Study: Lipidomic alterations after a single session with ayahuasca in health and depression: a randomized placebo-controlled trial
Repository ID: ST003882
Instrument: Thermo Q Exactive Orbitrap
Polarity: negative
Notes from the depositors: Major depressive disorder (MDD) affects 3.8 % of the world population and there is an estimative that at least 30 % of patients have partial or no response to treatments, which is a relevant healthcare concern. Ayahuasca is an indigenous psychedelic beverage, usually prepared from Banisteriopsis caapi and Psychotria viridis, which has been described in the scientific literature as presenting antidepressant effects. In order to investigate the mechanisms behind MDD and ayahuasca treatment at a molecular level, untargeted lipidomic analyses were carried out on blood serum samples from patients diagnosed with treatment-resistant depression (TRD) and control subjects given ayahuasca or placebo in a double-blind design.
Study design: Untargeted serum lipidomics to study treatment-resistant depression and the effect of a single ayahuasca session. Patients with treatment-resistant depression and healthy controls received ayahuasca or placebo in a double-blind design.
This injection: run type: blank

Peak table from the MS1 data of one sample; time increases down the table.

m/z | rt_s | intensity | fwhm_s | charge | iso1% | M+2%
245.1032 | 808 | 2.2e5 | 12 | - | - | -
467.2872 | 808 | 2.0e5 | 12 | - | - | -
392.1563 | 808 | 1.9e5 | 10 | - | - | -
296.0652 | 808 | 1.7e5 | 7 | - | - | -
467.3136 | 809 | 4.1e5 | 7 | - | - | -
361.9896 | 809 | 3.5e5 | 17 | - | - | -
508.9370 | 809 | 3.0e5 | 9 | - | - | -
425.0402 | 809 | 2.9e5 | 13 | - | - | -
763.0132 | 809 | 2.3e5 | 7 | - | - | -
860.9927 | 809 | 2.3e5 | 16 | - | - | -
218.0429 | 809 | 2.0e5 | 9 | - | - | -
189.9795 | 810 | 3.4e5 | 18 | - | - | -
363.0075 | 810 | 3.0e5 | 15 | - | - | -
146.9628 | 810 | 2.2e5 | 10 | - | - | -
239.1289 | 810 | 2.1e5 | 9 | - | - | -
554.9719 | 810 | 4.5e5 | 12 | - | - | -
343.1761 | 810 | 2.4e5 | 10 | - | - | -
411.1790 | 810 | 2.3e5 | 9 | - | - | -
231.9785 | 810 | 2.2e5 | 12 | - | - | -
352.9181 | 810 | 1.9e5 | 8 | - | - | -
494.2242 | 811 | 3.7e5 | 9 | - | - | -
508.2398 | 811 | 3.5e5 | 9 | - | - | -
496.2402 | 811 | 3.5e5 | 6 | - | - | -
451.2105 | 811 | 3.4e5 | 6 | - | - | -
536.2711 | 811 | 3.3e5 | 15 | - | - | -
596.2923 | 811 | 3.3e5 | 5 | - | - | -
423.1791 | 811 | 3.0e5 | 15 | - | - | -
467.2053 | 811 | 2.9e5 | 13 | - | - | -
275.1502 | 811 | 2.6e5 | 12 | - | - | -
509.2527 | 811 | 2.6e5 | 6 | - | - | -
417.2494 | 811 | 2.5e5 | 11 | - | - | -
381.1323 | 811 | 2.5e5 | 6 | - | - | -
594.3135 | 811 | 2.4e5 | 12 | - | - | -
450.1983 | 811 | 2.4e5 | 10 | - | - | -
459.2601 | 811 | 2.4e5 | 13 | - | - | -
525.2470 | 811 | 2.3e5 | 13 | - | - | -
622.3438 | 811 | 2.0e5 | 7 | - | - | -
567.2947 | 811 | 2.0e5 | 11 | - | - | -
517.3019 | 811 | 1.8e5 | 15 | - | - | -
361.1870 | 812 | 2.0e5 | 13 | - | - | -
